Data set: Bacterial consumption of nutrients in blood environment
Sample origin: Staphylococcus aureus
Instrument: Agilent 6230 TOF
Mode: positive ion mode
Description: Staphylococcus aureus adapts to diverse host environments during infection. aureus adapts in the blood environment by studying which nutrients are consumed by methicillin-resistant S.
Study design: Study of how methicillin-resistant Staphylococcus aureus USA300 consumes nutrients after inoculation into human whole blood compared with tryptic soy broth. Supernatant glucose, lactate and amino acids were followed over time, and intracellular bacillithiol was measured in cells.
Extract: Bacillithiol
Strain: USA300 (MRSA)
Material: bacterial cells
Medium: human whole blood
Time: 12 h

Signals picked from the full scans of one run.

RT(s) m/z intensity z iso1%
524 163.092 3.0e4 - -
527 263.201 1.5e4 1 27
527 299.146 9.5e3 - -
528 198.110 1.3e4 - -
529 240.010 3.0e4 - -
529 112.055 2.4e4 - -
529 277.220 1.5e4 - -
529 295.217 7.8e3 - -
530 181.102 2.0e4 - -
530 224.036 1.4e4 - -
530 357.091 1.1e4 - -
531 358.241 4.3e4 1 25
531 346.241 2.5e4 - -
531 235.172 2.1e4 1 16
531 323.972 1.2e4 - -
538 267.118 4.3e4 - -
538 203.146 1.8e4 - -
538 178.137 1.3e4 - -
539 317.157 8.3e3 - -
540 401.275 1.2e4 - -
544 401.130 1.7e4 - -
544 575.270 1.2e4 - -
545 243.168 1.6e4 - -
546 116.117 1.2e4 - -
546 567.287 8.8e3 - -
548 280.126 1.3e4 - -
550 284.029 3.4e4 - -
550 459.309 2.4e4 - -
550 208.882 2.4e4 - -
550 292.845 2.1e4 - -
550 233.077 2.0e4 - -
550 460.768 9.6e3 - -
550 133.130 9.5e3 - -
550 281.112 9.1e3 - -
550 192.908 8.5e3 - -
550 311.126 7.8e3 - -
551 284.038 3.4e4 - -
551 233.086 1.7e4 - -
551 277.113 1.5e4 - -
551 141.000 1.0e4 - -
551 363.081 9.7e3 - -
551 281.121 8.8e3 - -
551 100.010 8.5e3 - -
551 141.034 8.1e3 - -
553 274.873 4.6e4 - -
553 194.116 2.1e4 - -
553 417.041 1.9e4 - -
553 277.104 1.6e4 - -
553 69.041 1.2e4 - -
553 140.991 1.1e4 - -
553 510.783 1.1e4 - -
553 360.833 8.4e3 - -
553 269.102 8.3e3 - -
554 321.142 1.0e4 - -
555 353.222 3.1e4 1 26
555 171.183 2.4e4 1 17
555 170.055 1.9e4 - -
555 401.123 1.6e4 - -
555 127.011 1.6e4 - -
555 112.891 1.6e4 - -
555 116.108 1.1e4 - -
555 426.822 1.1e4 - -
555 405.109 9.8e3 - -
555 90.087 9.0e3 - -
555 174.935 8.8e3 - -
555 528.756 8.6e3 - -
556 170.064 2.0e4 - -
556 429.304 9.7e3 - -
557 202.150 1.9e4 - -
557 203.155 1.2e4 - -
558 141.110 4.7e4 - -
558 397.257 2.6e4 - -
558 358.835 2.6e4 - -
558 516.244 1.7e4 1 39
558 144.978 1.5e4 - -
558 134.114 1.4e4 - -
558 87.051 1.3e4 - -
558 401.266 1.2e4 - -
558 394.353 1.1e4 - -
558 112.995 1.1e4 - -
558 328.284 1.1e4 - -
558 445.293 1.0e4 - -
558 155.123 9.7e3 - -
558 87.086 9.1e3 - -
558 383.149 9.0e3 - -
558 338.341 8.4e3 - -
558 358.979 8.3e3 - -
559 473.111 2.0e4 - -
560 131.121 3.2e4 - -
560 106.087 1.4e4 - -
560 196.082 1.4e4 - -
560 767.159 1.1e4 1 46
560 430.260 8.1e3 - -
562 575.268 1.5e4 2 61
562 155.131 1.1e4 - -
563 189.059 4.1e4 - -
563 483.321 3.5e4 2 59
563 198.097 2.4e4 - -
563 525.302 1.9e4 2 56
563 473.333 1.0e4 - -
563 567.292 1.0e4 1 49
563 358.988 9.8e3 - -
563 472.331 9.6e3 2 58
563 460.317 8.4e3 - -
563 472.117 7.9e3 - -
564 415.051 3.0e4 - -
564 429.305 9.4e3 - -
564 311.135 8.8e3 - -
565 769.156 9.8e3 1 40
567 471.113 2.8e4 - -
568 453.217 9.4e3 - -
568 266.163 8.6e3 - -
569 823.221 1.2e4 - -
570 417.048 1.9e4 - -
570 422.311 1.4e4 - -
570 255.172 1.4e4 - -
570 447.148 1.4e4 1 28
571 405.118 1.1e4 - -
572 113.003 1.1e4 - -
572 202.153 8.8e3 - -
572 311.137 8.7e3 - -
575 497.264 9.3e3 - -
575 168.109 9.2e3 - -
575 424.295 8.1e3 - -
576 399.287 1.4e4 - -
576 108.953 1.0e4 - -
576 295.219 8.3e3 - -
577 190.909 5.0e4 - -
577 274.872 4.1e4 - -
577 271.180 1.9e4 - -
577 473.103 1.6e4 - -
577 447.140 1.3e4 - -
577 422.303 1.3e4 - -
577 168.100 9.5e3 - -
577 405.109 9.3e3 - -
577 358.979 7.9e3 - -
578 178.130 3.1e4 - -
578 87.058 1.5e4 - -
579 485.265 1.1e4 - -
580 139.031 3.5e4 - -
580 276.871 9.9e3 - -
580 192.908 7.9e3 - -
581 485.272 1.1e4 - -
582 353.222 3.2e4 - -
582 321.134 8.9e3 - -
583 112.899 1.9e4 - -
584 179.103 2.2e4 - -
585 503.335 1.6e4 - -
585 112.995 1.2e4 - -
585 445.294 9.7e3 - -
585 365.162 8.6e3 - -
586 139.039 3.5e4 - -
586 679.443 7.8e3 - -
588 400.124 3.4e4 - -
588 294.206 2.5e4 - -
588 186.219 2.4e4 - -
588 127.011 1.6e4 - -
588 394.353 1.4e4 1 27
588 338.342 1.2e4 - -
588 188.199 1.2e4 - -
588 108.944 9.7e3 - -
588 354.226 9.1e3 - -
589 140.035 3.9e4 - -
589 137.078 9.6e3 - -
589 268.122 8.6e3 - -
590 82.986 1.5e4 - -
590 426.822 1.3e4 - -
590 328.284 1.2e4 - -
590 278.211 1.1e4 - -
590 114.888 9.4e3 - -
590 158.150 9.2e3 - -
590 489.318 8.9e3 - -
590 429.301 8.7e3 - -
590 251.132 8.3e3 - -
592 400.132 3.7e4 - -
593 140.027 4.4e4 1 17
593 164.989 3.3e4 - -
593 825.219 1.1e4 - -
594 494.818 9.9e3 - -
594 114.897 9.4e3 - -
595 106.086 2.6e4 - -
595 137.076 1.1e4 - -
596 171.183 2.8e4 - -
596 399.305 1.4e4 - -
596 137.069 1.0e4 - -
598 264.853 7.9e3 - -
599 112.891 1.9e4 - -
599 342.860 1.6e4 - -
599 262.179 1.2e4 - -
599 146.977 1.2e4 - -
599 438.379 8.6e3 - -
599 73.065 8.5e3 - -
600 84.915 1.9e4 - -
601 65.015 3.8e4 - -
601 129.098 1.4e4 - -
601 78.086 1.3e4 - -
601 120.103 1.3e4 - -
601 164.086 1.3e4 - -
601 133.127 1.2e4 - -
601 173.073 9.3e3 - -
